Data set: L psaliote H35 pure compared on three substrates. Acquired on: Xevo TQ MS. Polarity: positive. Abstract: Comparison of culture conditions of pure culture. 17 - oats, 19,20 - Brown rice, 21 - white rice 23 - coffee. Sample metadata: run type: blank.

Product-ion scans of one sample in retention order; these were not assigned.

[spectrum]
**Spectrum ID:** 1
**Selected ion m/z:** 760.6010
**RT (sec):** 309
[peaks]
125.001/8
184.074/100
185.078/15
283.054/8
322.970/10
397.111/13
478.325/8
520.029/11
552.889/7
560.084/17
575.488/10
591.479/11
601.448/7
616.127/7
649.112/9
704.227/8
720.454/7
739.133/10

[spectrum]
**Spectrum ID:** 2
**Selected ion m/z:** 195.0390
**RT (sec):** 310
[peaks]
72.938/22
74.939/7
110.073/10
112.968/7
113.964/49
115.964/16
138.066/100
139.070/10
156.976/3

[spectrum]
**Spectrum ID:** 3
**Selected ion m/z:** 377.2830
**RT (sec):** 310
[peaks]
183.119/44
185.131/19
211.148/20
226.172/20
237.164/36
251.180/100
252.185/36
253.190/34
269.223/21
283.244/17
293.227/93
294.232/19
297.254/22
307.239/25
335.169/27
336.174/23
358.066/21
359.073/22

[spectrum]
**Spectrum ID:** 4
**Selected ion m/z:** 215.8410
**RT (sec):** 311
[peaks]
94.898/20
96.973/27
128.061/18
132.097/25
133.928/100
135.120/18
135.926/68
135.990/18
137.926/20
141.011/86
144.064/16
149.961/33
158.076/35
168.008/18
175.011/32
178.015/30
201.047/96
203.088/20

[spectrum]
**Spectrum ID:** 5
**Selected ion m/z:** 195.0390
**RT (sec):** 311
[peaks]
72.938/11
74.938/4
110.074/6
113.964/36
115.962/13
115.978/5
138.066/100
139.065/6
139.074/5

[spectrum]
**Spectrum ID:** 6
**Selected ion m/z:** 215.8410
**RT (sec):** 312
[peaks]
94.899/9
94.964/31
96.961/63
98.964/12
132.932/9
133.929/100
133.983/15
134.929/39
135.926/18
137.986/36
141.010/46
159.126/18
178.020/22
184.043/9
187.118/9
200.107/16
201.038/36
201.047/83

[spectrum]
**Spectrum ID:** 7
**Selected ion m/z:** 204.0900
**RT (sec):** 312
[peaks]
80.948/16
97.952/19
98.964/27
115.965/43
119.964/16
120.971/23
122.974/47
124.964/100
162.006/59
162.051/19
163.994/17
164.002/67
165.983/23
165.995/20
166.970/18
185.097/15
185.137/15
192.094/47

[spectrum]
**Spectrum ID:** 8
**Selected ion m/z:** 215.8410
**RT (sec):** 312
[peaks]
92.904/10
94.966/24
96.962/22
132.928/10
133.018/8
133.927/45
134.936/7
135.109/8
135.924/36
136.925/15
136.991/17
137.990/34
141.009/41
159.016/9
159.121/10
176.981/18
201.045/100
214.211/9

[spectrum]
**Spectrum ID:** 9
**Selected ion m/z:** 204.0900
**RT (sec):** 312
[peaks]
97.952/18
98.965/30
115.965/74
116.969/14
120.975/14
122.975/100
124.968/71
138.962/14
143.091/27
156.978/20
164.001/40
164.061/50
164.104/14
165.110/14
166.065/14
178.075/22
188.045/16
192.096/27

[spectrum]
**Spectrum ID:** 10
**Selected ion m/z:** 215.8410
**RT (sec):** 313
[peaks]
92.903/14
96.961/81
98.963/10
119.086/11
133.923/38
133.933/61
135.924/60
135.990/14
137.994/17
141.009/50
156.046/13
159.104/10
159.119/9
178.012/12
178.022/10
194.123/15
199.091/11
201.046/100

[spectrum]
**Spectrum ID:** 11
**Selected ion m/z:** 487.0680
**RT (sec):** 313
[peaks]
55.053/58
57.939/58
88.894/53
197.794/47
282.132/62
316.801/100
318.788/48
334.971/48
363.172/48
367.806/72
387.000/59
400.986/58
406.298/57
406.806/48
407.261/66
408.799/66
428.872/54
455.731/46

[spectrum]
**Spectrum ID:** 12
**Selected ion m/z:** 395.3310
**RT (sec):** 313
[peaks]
73.048/10
95.085/13
115.965/32
131.084/11
133.105/14
135.115/14
147.119/18
159.119/11
161.134/39
254.866/13
271.791/11
311.277/11
312.805/31
315.814/13
341.016/100
342.014/25
355.077/10
381.132/15
